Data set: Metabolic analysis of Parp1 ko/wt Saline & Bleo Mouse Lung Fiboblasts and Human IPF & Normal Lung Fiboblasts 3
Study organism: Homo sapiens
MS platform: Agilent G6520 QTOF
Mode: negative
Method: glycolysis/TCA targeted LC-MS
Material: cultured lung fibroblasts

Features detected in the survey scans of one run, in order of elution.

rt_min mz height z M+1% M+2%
4.17 341.219 5.1e2 - - -
4.17 332.912 5.1e2 - - -
4.21 101.023 9.2e2 - - -
4.21 381.249 5.2e2 - - -
4.21 422.990 4.8e2 - - -
4.22 199.168 7.6e2 - - -
4.22 757.981 6.4e2 - - -
4.22 982.315 6.0e2 - - -
4.22 185.153 5.7e2 - - -
4.22 1006.983 5.6e2 - - -
4.24 277.141 1.1e3 - - -
4.26 303.231 8.3e2 - - -
4.26 271.082 7.5e2 - - -
4.26 999.015 7.2e2 - - -
4.26 136.890 6.3e2 - - -
4.26 280.977 5.8e2 - - -
4.26 429.005 5.0e2 - - -
4.26 866.005 4.6e2 - - -
4.27 183.004 8.7e2 - - -
4.27 223.021 8.4e2 - - -
4.27 828.986 8.1e2 - - -
4.27 417.073 7.7e2 - - -
4.27 116.071 6.6e2 - - -
4.27 151.052 6.5e2 - - -
4.27 345.009 6.4e2 - - -
4.27 866.994 4.6e2 - - -
4.29 146.023 4.7e2 - - -
4.31 279.229 6.4e2 - - -
4.32 177.041 6.5e2 - - -
4.32 757.976 5.5e2 - - -
4.34 330.917 9.5e2 - - -
4.34 305.244 5.9e2 - - -
4.34 345.086 5.4e2 - - -
4.34 279.234 5.1e2 - - -
4.34 257.922 4.8e2 - - -
4.36 443.130 5.5e2 - - -
4.36 293.176 5.4e2 - - -
4.37 181.005 6.3e2 - - -
4.37 199.170 5.9e2 - - -
4.37 250.041 4.9e2 - - -
4.39 429.122 7.1e2 - - -
4.41 130.087 9.2e2 - - -
4.41 113.022 7.6e2 - - -
4.41 357.929 7.2e2 - - -
4.41 340.993 7.1e2 - - -
4.41 242.177 5.6e2 - - -
4.41 138.018 5.1e2 - - -
4.42 270.253 5.2e2 - - -
4.44 352.855 5.4e2 - - -
4.44 332.912 5.0e2 - - -
4.46 337.232 5.8e2 - - -
4.47 177.037 8.1e2 - - -
4.47 92.928 6.9e2 - - -
4.47 230.987 4.9e2 - - -
4.47 352.224 4.7e2 - - -
4.49 262.064 6.3e2 - - -
4.49 279.230 5.0e2 - - -
4.51 481.962 5.8e2 - - -
4.51 882.994 4.8e2 - - -
4.52 151.049 5.1e2 - - -
4.52 276.927 4.7e2 - - -
4.54 330.918 1.0e3 - - -
4.56 171.101 5.2e2 - - -
4.57 208.073 9.1e2 - - -
4.57 469.943 7.0e2 - - -
4.57 136.894 5.1e2 - - -
4.59 311.168 6.1e2 - - -
4.59 994.022 5.0e2 - - -
4.59 332.918 4.8e2 - - -
4.61 263.054 9.4e2 - - -
4.61 417.076 8.2e2 - - -
4.61 347.006 7.2e2 - - -
4.61 1006.976 5.0e2 - - -
4.61 249.157 4.7e2 - - -
4.61 180.999 4.6e2 - - -
4.62 152.933 6.1e2 - - -
4.64 183.006 6.4e2 - - -
4.64 136.889 6.1e2 - - -
4.65 242.217 5.2e2 - - -
4.67 293.178 8.1e2 - - -
4.67 387.014 6.9e2 - - -
4.67 223.018 6.3e2 - - -
4.67 345.093 5.6e2 - - -
4.70 271.084 7.7e2 - - -
4.70 271.155 4.9e2 - - -
4.70 225.076 4.8e2 - - -
4.72 1045.997 8.3e2 - - -
4.75 286.101 6.3e2 - - -
4.75 187.095 4.9e2 - - -
4.75 230.984 4.7e2 - - -
4.77 262.059 7.2e2 - - -
4.77 311.169 6.7e2 - - -
4.79 274.047 1.1e3 - - -
4.79 174.990 9.5e2 - - -
4.79 242.077 6.7e2 - - -
4.79 189.009 4.6e2 - - -
4.80 303.233 6.3e2 - - -
4.80 469.940 5.6e2 - - -
4.80 211.062 5.4e2 - - -
4.82 257.923 6.6e2 - - -
4.82 380.982 5.7e2 - - -
4.82 239.125 5.5e2 - - -
4.84 232.922 6.5e2 - - -
4.84 380.992 6.3e2 - - -
4.84 345.086 6.2e2 - - -
4.84 136.892 5.7e2 - - -
4.84 199.166 5.4e2 - - -
4.84 340.996 5.4e2 - - -
4.84 1080.011 4.9e2 - - -
4.85 152.932 6.1e2 - - -
4.85 1036.067 4.6e2 - - -
4.89 329.095 4.9e2 - - -
4.89 195.026 4.9e2 - - -
4.90 303.229 6.4e2 - - -
4.90 481.961 5.7e2 - - -
4.90 194.904 4.9e2 - - -
4.92 225.080 5.2e2 - - -
4.92 271.156 5.1e2 - - -
4.94 177.041 7.3e2 - - -
4.95 305.018 1.1e3 - - -
4.95 1008.008 8.6e2 - - -
4.95 305.247 7.1e2 - - -
4.95 994.034 7.0e2 - - -
4.95 325.010 5.8e2 - - -
4.95 279.232 5.7e2 - - -
4.95 280.978 5.1e2 - - -
4.95 984.995 4.8e2 - - -
4.95 924.044 4.6e2 - - -
4.97 174.991 6.8e2 - - -
4.97 331.918 4.9e2 - - -
4.97 503.959 4.7e2 - - -
4.99 265.144 5.4e2 - - -
4.99 185.151 4.9e2 - - -
5.00 249.973 7.2e2 - - -
5.00 1034.989 6.9e2 - - -
5.00 429.012 5.0e2 - - -
5.00 257.237 4.6e2 - - -
5.05 757.974 5.2e2 - - -
5.05 265.008 5.2e2 - - -
5.07 316.063 6.4e2 - - -
5.07 982.310 6.0e2 - - -
5.09 151.050 8.1e2 - - -
5.09 271.087 6.6e2 - - -
5.09 423.089 5.1e2 - - -
5.09 882.997 5.0e2 - - -
5.09 387.013 4.8e2 - - -
5.09 181.004 4.7e2 - - -
5.12 299.259 6.2e2 - - -
5.12 213.185 5.4e2 - - -
5.14 138.018 6.5e2 - - -
5.14 332.919 5.3e2 - - -
5.15 365.031 5.9e2 - - -
5.17 269.242 8.2e2 - - -
5.17 299.254 6.2e2 - - -
5.17 303.231 5.1e2 - - -
5.17 241.071 5.1e2 - - -
5.19 265.148 4.7e2 - - -
5.20 121.034 1.1e3 - - -
5.20 262.060 6.1e2 - - -
5.20 187.093 4.9e2 - - -
5.20 142.020 4.9e2 - - -
5.22 136.891 7.9e2 - - -
5.22 223.017 6.5e2 - - -
5.22 211.065 5.3e2 - - -
5.24 435.083 1.1e3 - - -
5.24 311.173 7.1e2 - - -
5.24 345.006 5.1e2 - - -
5.24 152.935 4.9e2 - - -
5.25 1036.076 4.7e2 - - -
5.27 176.988 7.7e2 - - -
5.28 174.989 8.6e2 - - -
5.32 312.906 8.2e2 - - -
5.32 232.920 6.2e2 - - -
5.32 449.096 5.3e2 - - -
5.33 138.019 6.4e2 - - -
5.33 225.080 5.4e2 - - -
5.33 997.287 5.1e2 - - -
5.35 978.975 1.1e3 - - -
5.35 210.931 1.0e3 - - -
5.37 223.017 6.0e2 - - -
5.37 325.014 4.8e2 - - -
5.38 121.033 1.0e3 - - -
5.38 347.010 9.1e2 - - -
5.38 177.040 7.4e2 - - -
5.38 1034.985 5.5e2 - - -
5.38 380.989 4.7e2 - - -
5.40 232.924 8.0e2 - - -
5.40 293.175 6.2e2 - - -
5.40 725.516 6.0e2 - - -
5.40 112.984 5.7e2 - - -
5.40 866.995 4.9e2 - - -
5.40 865.997 4.8e2 - - -
5.42 780.028 1.1e3 - - -
5.42 263.053 9.8e2 - - -
5.42 209.068 9.0e2 - - -
5.42 469.946 5.9e2 - - -
5.43 981.626 4.9e2 - - -
5.45 113.021 6.2e2 - - -
5.45 481.962 5.5e2 - - -
5.47 1176.234 8.9e2 - - -
5.47 305.246 6.2e2 - - -
5.47 265.149 5.6e2 - - -
5.47 201.036 5.5e2 - - -
5.47 960.980 4.9e2 - - -
5.47 882.997 4.8e2 - - -
5.48 999.015 1.0e3 - - -
5.48 994.023 6.3e2 - - -
5.48 935.963 6.2e2 - - -
5.48 345.011 6.0e2 - - -
5.48 118.972 5.8e2 - - -
5.48 1005.008 5.4e2 - - -
5.48 989.018 5.3e2 - - -
5.48 952.018 5.1e2 - - -
5.48 882.022 5.0e2 - - -
5.48 707.991 4.8e2 - - -
5.48 858.978 4.6e2 - - -
5.50 311.168 7.8e2 - - -
5.52 223.020 8.0e2 - - -
5.53 312.903 1.1e3 - - -
5.53 757.980 6.1e2 - - -
5.53 984.991 5.5e2 - - -
5.55 250.040 5.3e2 - - -
5.57 1062.017 9.7e2 - - -
5.57 325.016 6.0e2 - - -
5.57 332.917 5.6e2 - - -
5.57 280.973 5.4e2 - - -
5.57 1006.973 4.9e2 - - -
5.58 387.016 7.0e2 - - -
5.58 92.927 6.0e2 - - -
5.58 138.019 5.5e2 - - -
5.58 136.892 5.3e2 - - -
5.60 194.906 6.3e2 - - -
5.60 867.003 5.1e2 - - -
5.60 185.155 5.0e2 - - -
5.62 174.992 7.6e2 - - -
5.62 329.092 5.5e2 - - -
5.62 142.021 5.4e2 - - -
5.63 1080.011 4.9e2 - - -
5.63 276.933 4.7e2 - - -
5.65 435.079 9.5e2 - - -
5.65 232.926 6.6e2 - - -
5.67 257.926 6.4e2 - - -
5.67 242.175 6.0e2 - - -
5.68 312.908 7.2e2 - - -
5.68 298.999 7.2e2 - - -
5.68 152.932 5.9e2 - - -
5.72 897.024 8.6e2 - - -
5.72 1046.014 8.5e2 - - -
5.72 262.060 6.8e2 - - -
5.72 150.934 6.7e2 - - -
5.72 293.177 6.0e2 - - -
5.72 960.968 4.8e2 - - -
5.73 245.043 8.7e2 - - -
5.73 225.081 6.0e2 - - -
5.73 136.890 5.4e2 - - -
5.77 269.242 6.6e2 - - -
5.77 709.937 6.0e2 - - -
5.77 305.251 4.9e2 - - -
5.77 116.074 4.8e2 - - -
5.78 130.994 4.6e2 - - -
5.80 312.904 8.3e2 - - -
5.80 171.100 7.0e2 - - -
5.80 345.091 6.4e2 - - -
5.82 303.232 6.9e2 - - -
5.82 985.006 6.1e2 - - -
5.82 152.937 5.4e2 - - -
5.82 345.007 5.2e2 - - -
5.85 274.054 9.3e2 - - -
5.85 299.004 8.7e2 - - -
5.85 866.997 7.2e2 1 62 -
5.85 593.973 6.7e2 - - -
5.85 858.971 4.8e2 - - -
5.86 1007.998 9.2e2 - - -
5.86 365.029 5.9e2 - - -
5.86 257.923 5.5e2 - - -
5.86 279.235 5.3e2 - - -
5.86 311.170 5.1e2 - - -
5.88 357.934 6.1e2 - - -
5.90 325.017 6.0e2 - - -
5.91 115.038 6.1e2 - - -
5.93 274.050 1.0e3 - - -
5.93 138.018 8.3e2 - - -
5.93 262.056 7.4e2 - - -
5.93 116.073 7.3e2 - - -
5.95 982.416 4.7e2 - - -
5.96 223.022 9.5e2 - - -
5.96 357.929 9.0e2 - - -
5.96 242.175 7.0e2 - - -
5.96 387.017 6.7e2 - - -
5.96 312.908 6.3e2 - - -
5.98 1046.005 8.8e2 - - -
5.98 828.990 7.9e2 - - -
5.98 984.991 6.7e2 - - -
5.98 1034.989 5.7e2 - - -
5.98 469.945 5.5e2 - - -
5.98 1006.973 5.1e2 - - -
6.00 715.971 1.1e3 - - -
6.00 693.972 1.0e3 - - -
6.00 968.996 8.8e2 - - -
6.00 174.992 8.7e2 - - -
6.00 183.005 8.4e2 - - -
6.00 177.039 5.5e2 - - -
6.00 194.910 5.2e2 - - -
6.03 388.813 5.0e2 - - -
6.05 116.075 5.8e2 - - -
6.05 481.965 5.7e2 - - -
6.05 257.927 5.4e2 - - -
6.05 909.053 4.7e2 - - -
6.05 345.013 4.7e2 - - -
6.06 271.152 4.9e2 - - -
6.06 279.231 4.7e2 - - -
6.08 345.088 6.2e2 - - -
6.08 1005.008 5.5e2 - - -
6.11 225.080 6.7e2 - - -
6.13 271.085 6.8e2 - - -
6.15 223.018 8.5e2 - - -
6.15 232.924 7.8e2 - - -
6.15 429.010 5.9e2 - - -
6.15 185.152 5.3e2 - - -
6.15 151.053 5.3e2 - - -
6.15 725.522 5.0e2 - - -
6.16 314.906 5.4e2 - - -
6.16 277.048 4.7e2 - - -
6.18 250.037 7.2e2 - - -
6.18 262.062 6.4e2 - - -
6.18 316.061 6.1e2 - - -
6.18 311.169 5.3e2 - - -
6.20 242.177 4.8e2 - - -
6.21 357.931 9.6e2 - - -
6.21 1036.069 5.2e2 - - -
6.25 176.985 1.0e3 - - -
6.26 209.068 7.0e2 - - -
6.26 150.933 6.7e2 - - -
6.26 858.976 5.8e2 - - -
6.28 174.990 9.4e2 - - -
6.28 303.229 4.7e2 - - -
6.30 387.018 8.4e2 - - -
6.30 422.982 5.4e2 - - -
6.30 481.969 5.0e2 - - -
6.30 276.050 4.7e2 - - -
6.31 340.991 6.9e2 - - -
6.31 151.049 6.8e2 - - -
6.31 298.997 6.4e2 - - -
6.31 884.005 6.3e2 - - -
6.33 269.242 5.6e2 - - -
6.35 332.914 6.5e2 - - -
6.36 312.909 7.2e2 - - -
6.36 305.246 6.8e2 - - -
6.36 113.020 5.7e2 - - -
6.38 223.022 8.1e2 - - -
6.40 199.171 4.8e2 - - -
6.41 269.246 6.6e2 - - -
6.43 152.932 5.8e2 - - -
6.44 603.955 7.6e2 - - -
6.44 279.232 6.0e2 - - -
6.46 828.987 7.5e2 - - -
6.46 1034.991 6.0e2 - - -
6.46 303.231 5.8e2 - - -
6.46 142.020 5.6e2 - - -
6.46 185.156 5.1e2 - - -
6.46 469.943 5.1e2 - - -
6.46 1036.073 4.7e2 - - -
6.48 325.014 4.9e2 - - -
6.49 121.033 1.0e3 - - -
6.49 177.039 6.9e2 - - -
6.51 1008.002 9.2e2 - - -
6.51 293.177 6.1e2 - - -
6.53 129.091 8.0e2 - - -
6.53 245.040 6.3e2 - - -
6.53 707.988 4.6e2 - - -
6.54 235.178 7.6e2 - - -
6.54 387.020 5.9e2 - - -
6.54 225.079 5.4e2 - - -
6.56 858.973 5.1e2 - - -
6.56 136.936 4.7e2 - - -
6.58 312.907 8.8e2 - - -
6.58 299.001 8.2e2 - - -
6.58 994.028 6.5e2 - - -
6.58 286.101 4.6e2 - - -
6.59 1007.989 6.7e2 - - -
6.63 235.182 6.1e2 - - -
6.63 158.125 6.1e2 - - -
6.64 116.073 4.6e2 - - -
6.66 311.167 6.6e2 - - -
6.66 250.038 6.4e2 - - -
6.66 339.030 4.9e2 - - -
6.69 242.176 6.0e2 - - -
6.69 181.003 5.0e2 - - -
6.69 380.983 4.9e2 - - -
6.71 757.978 7.2e2 - - -
6.71 232.924 7.1e2 - - -
6.71 177.036 5.7e2 - - -
6.71 882.020 5.1e2 - - -
6.71 331.918 4.6e2 - - -
6.73 1080.007 5.4e2 - - -
6.74 347.014 8.0e2 - - -
6.74 194.905 6.8e2 - - -
6.74 213.183 5.0e2 - - -
6.76 271.085 7.5e2 - - -
6.78 345.089 6.7e2 - - -
